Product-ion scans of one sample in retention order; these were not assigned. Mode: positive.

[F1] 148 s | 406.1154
- dominant (> 50 %): 293.0681
- minor (4–15 %): 114.0272,136.0871
- trace (≤ 4 %): 236.1059,275.1218,293.7811,346.2907,373.1775,374.2209,388.2456,389.3364

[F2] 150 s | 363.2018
- dominant (> 50 %): 193.0954,215.0772
- major (15–50 %): 101.9101,128.9542,148.0640,174.7887,199.1042,206.9899,331.1490

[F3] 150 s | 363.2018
- dominant (> 50 %): 193.0885
- minor (4–15 %): 215.0541,281.1220,303.0346,305.1540,331.1465,345.1881
- trace (≤ 4 %): 123.0172,128.9437,162.0584,166.1743,194.0276,205.1476,261.0732,263.1613,265.1514,269.1645,275.2640,278.0044,287.1451,315.2488,327.0536,332.1979,333.1548,354.4111

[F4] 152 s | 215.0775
- dominant (> 50 %): 119.0677
- major (15–50 %): 101.0471
- minor (4–15 %): 97.0407,165.0770,197.1536
- trace (≤ 4 %): 126.9128,151.1193,171.1905,183.0410,185.0329

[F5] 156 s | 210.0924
- dominant (> 50 %): 192.0706
- major (15–50 %): 191.1745,193.1449
- trace (≤ 4 %): 124.1636,146.0273,168.1190,182.1496

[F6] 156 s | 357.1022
- dominant (> 50 %): 193.0953,275.0801
- minor (4–15 %): 215.0773
- trace (≤ 4 %): 104.9926,133.8525,143.1414,156.9817,170.9465,276.0829,315.0112

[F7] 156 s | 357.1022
- dominant (> 50 %): 193.0678,275.0423
- minor (4–15 %): 297.0116
- trace (≤ 4 %): 187.0557

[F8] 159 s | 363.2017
- dominant (> 50 %): 193.0708
- major (15–50 %): 215.1377,281.2069
- minor (4–15 %): 289.2902,303.2119,345.3056,354.3607
- trace (≤ 4 %): 102.8850,128.9008,130.9844,163.1752,181.1392,199.1273,207.2252,216.1284,226.9562,228.8339,248.1917,249.0450,252.0692,262.7253,267.2839,275.2106,278.1060,279.3178,282.1344,285.2798,290.9653,297.2163,316.0852,319.2856,327.2074,346.3141

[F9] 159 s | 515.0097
- dominant (> 50 %): 186.9962
- major (15–50 %): 104.9925,268.9997

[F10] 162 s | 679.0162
- dominant (> 50 %): 268.9996
- major (15–50 %): 186.9962
- minor (4–15 %): 104.9925
- trace (≤ 4 %): 351.0026

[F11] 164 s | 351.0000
- dominant (> 50 %): 104.9925,186.9961,275.0993
- major (15–50 %): 274.0963,318.1051
- minor (4–15 %): 276.1025,319.1082,333.1051
- trace (≤ 4 %): 193.0955,269.0001,307.1260,317.1028

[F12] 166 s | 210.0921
- dominant (> 50 %): 192.1324,193.1428
- major (15–50 %): 191.1510
- minor (4–15 %): 182.1499
- trace (≤ 4 %): 178.1670,181.1754

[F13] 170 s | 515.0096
- dominant (> 50 %): 186.9962
- major (15–50 %): 104.9926,268.9997
- trace (≤ 4 %): 128.9541,259.0859

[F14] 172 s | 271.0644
- dominant (> 50 %): 228.0385
- minor (4–15 %): 253.0556,254.1585
- trace (≤ 4 %): 229.1397,239.1918

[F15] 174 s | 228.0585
- dominant (> 50 %): 193.1224,210.2085
- major (15–50 %): 191.9778,211.2198
- minor (4–15 %): 153.0431,170.1469,171.2051,196.2384,209.2584

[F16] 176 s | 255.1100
- dominant (> 50 %): 238.0721
- major (15–50 %): 194.1161
- minor (4–15 %): 212.0742,237.1060
- trace (≤ 4 %): 211.1591

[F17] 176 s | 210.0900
- dominant (> 50 %): 182.1968,191.1379,192.1926
- major (15–50 %): 181.1559
- minor (4–15 %): 114.0922,139.1815,149.1049,150.9403,153.1566,166.0954,184.1995

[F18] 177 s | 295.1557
- dominant (> 50 %): 210.0922,236.0714,252.1394
- major (15–50 %): 170.0970,212.1078,213.1113,253.0982,254.0822
- minor (4–15 %): 171.1002,180.0811,184.1129,208.0768,278.1186
- trace (≤ 4 %): 182.0964,185.1156,192.0809,194.0959,209.0825,252.0857,277.0854

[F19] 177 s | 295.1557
- dominant (> 50 %): 253.0920
- major (15–50 %): 252.1630
- minor (4–15 %): 277.2461
- trace (≤ 4 %): 210.1456,278.1841

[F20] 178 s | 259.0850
- dominant (> 50 %): 258.0134,259.0846
- minor (4–15 %): 259.0170
- trace (≤ 4 %): 257.9576,257.9699,258.0992,259.1432,259.1679,259.1798

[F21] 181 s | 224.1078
- dominant (> 50 %): 206.1085
- major (15–50 %): 207.1904
- minor (4–15 %): 113.0488,124.0855,164.2109,168.1997,180.0620,181.1907,182.2048,205.2500

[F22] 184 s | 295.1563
- dominant (> 50 %): 253.1014
- major (15–50 %): 277.3238
- minor (4–15 %): 181.1044,225.1949,231.1535,252.2599
- trace (≤ 4 %): 97.0232,123.1323,137.1796,149.1135,179.2294,193.2022,197.0328,210.1813,221.2831,237.2043,249.2790,259.2848

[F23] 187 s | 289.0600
- dominant (> 50 %): 247.0456,289.0564
- major (15–50 %): 246.0521
- minor (4–15 %): 245.0490
- trace (≤ 4 %): 221.0662

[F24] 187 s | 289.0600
- dominant (> 50 %): 247.0574
- major (15–50 %): 271.0660
- minor (4–15 %): 246.1628
- trace (≤ 4 %): 157.1446,228.0979,245.2216

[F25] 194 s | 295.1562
- dominant (> 50 %): 277.1907
- major (15–50 %): 189.1648,253.1576
- minor (4–15 %): 137.0740,149.1844,177.1298,181.1979,207.0830,209.2413,233.2014,235.2050,237.1164,249.1896,252.1132,257.1886,259.1957,263.2024,267.2305,278.1417
- trace (≤ 4 %): 121.1086,123.0966,135.1561,141.0627,153.1678,154.0157,157.1065,159.1595,164.9948,179.1942,191.0804,193.2184,197.1290,203.1534,210.2129,231.2157,239.2555

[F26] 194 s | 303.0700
- dominant (> 50 %): 261.0613,303.0722
- major (15–50 %): 260.0679
- minor (4–15 %): 259.0646

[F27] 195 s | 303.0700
- dominant (> 50 %): 303.0672
- major (15–50 %): 261.0593
- minor (4–15 %): 260.1288,285.2062
- trace (≤ 4 %): 259.1037,267.2585,284.1740

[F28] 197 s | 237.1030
- dominant (> 50 %): 194.0631,219.1945
- major (15–50 %): 181.1552,209.1328
- minor (4–15 %): 109.1423,116.1464,123.0721,167.1664,180.1730,195.2424,201.1918,208.1705,220.0963
- trace (≤ 4 %): 113.0675,115.1441,137.1744,149.1454,153.0624,205.1881

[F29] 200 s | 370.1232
- dominant (> 50 %): 322.1830,338.0934
- minor (4–15 %): 156.0494,294.2065,352.2471
- trace (≤ 4 %): 157.1501,202.2106,353.2475

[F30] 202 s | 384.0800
- dominant (> 50 %): 384.0822
- major (15–50 %): 352.0555
- minor (4–15 %): 127.0759,320.0291,351.0618
- trace (≤ 4 %): 128.0791,256.0164,258.0128,293.0175,319.0350,321.0522,322.0446,350.0584,351.9549,354.0715

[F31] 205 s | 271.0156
- dominant (> 50 %): 165.0877,253.1895
- major (15–50 %): 89.0470,133.0608,177.1582,209.2278,225.1559
- minor (4–15 %): 83.0482,113.1362,115.0396,121.1527,123.1024,125.1193,137.0790,171.1639,183.1821,185.1584,189.2197,193.0885,197.1496,201.1951,207.1662,211.2668,213.1912,227.2636,228.2086,229.2096,235.2966,239.2301,243.2395,254.1411
- trace (≤ 4 %): 157.1225,163.1016,187.1094,215.1432,234.1692

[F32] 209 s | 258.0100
- dominant (> 50 %): 258.0132
- trace (≤ 4 %): 201.0465

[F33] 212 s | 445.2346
- dominant (> 50 %): 427.2671,428.3175
- major (15–50 %): 271.1771
- minor (4–15 %): 385.2534,399.2911,429.2180
- trace (≤ 4 %): 137.0514,181.1275,213.0704,253.2450,255.2268,265.1938,285.1145,287.0847,295.2076,301.1673,313.0358,315.1919,316.2225,325.1506,329.2290,333.0999,341.1286,343.1509,357.1558,369.2793,371.3153,383.2290,384.2194,387.1495,401.1797,409.2119,410.3754,413.1863,436.8313

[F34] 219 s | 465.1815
- dominant (> 50 %): 387.2138,433.1737
- major (15–50 %): 409.1464
- trace (≤ 4 %): 331.1643,369.2155,377.0831,387.8661,408.2927,409.7511,447.2910

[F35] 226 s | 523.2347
- dominant (> 50 %): 465.2784
- major (15–50 %): 463.2841,505.2988,506.3316
- minor (4–15 %): 337.2982,393.2064,435.3424,449.2841,479.2027,491.4034
- trace (≤ 4 %): 260.2891,292.2573,323.2478,333.3557,339.1672,341.2633,351.2997,377.2698,379.2360,405.4233,409.4715,423.3959,425.2946,438.1217,441.1281,443.2280,451.3854,459.4661,461.3658,470.0565,477.2130,487.2595,490.7042,504.3103,515.0024,517.5654

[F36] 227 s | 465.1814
- dominant (> 50 %): 387.1844,433.1743
- major (15–50 %): 409.1469
- minor (4–15 %): 408.2441
- trace (≤ 4 %): 331.1222,369.2706,377.0797,387.8572,447.2878

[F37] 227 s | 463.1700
- dominant (> 50 %): 407.1039
- major (15–50 %): 275.0092,351.0409,463.1685
- trace (≤ 4 %): 147.1177,177.0319

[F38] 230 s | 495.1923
- dominant (> 50 %): 439.1068
- minor (4–15 %): 369.1708
- trace (≤ 4 %): 195.0184,313.1123,439.9304,477.2823

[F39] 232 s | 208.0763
- dominant (> 50 %): 190.2246
- major (15–50 %): 113.0378,147.1794,149.0936,167.1172,189.2319,192.2090
- minor (4–15 %): 151.0398

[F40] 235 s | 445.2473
- dominant (> 50 %): 427.3515,428.3132
- major (15–50 %): 429.1786
- minor (4–15 %): 271.2741,313.2409,325.2509,355.2436,385.2646,387.0777,399.2314,409.3776,426.7179
- trace (≤ 4 %): 181.0699,195.0821,197.1156,255.1295,283.1933,289.1161,295.2373,297.2140,298.2183,311.2512,315.2667,327.2565,339.3465,341.2608,353.1611,357.2252,371.2556,383.2729,401.1884,403.2429,415.3032,422.4129,436.1295,439.0399

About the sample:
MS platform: LTQ Velos ETD
Method: lipidomics LC-MS/MS positive mode
Run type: pooled QC
Project: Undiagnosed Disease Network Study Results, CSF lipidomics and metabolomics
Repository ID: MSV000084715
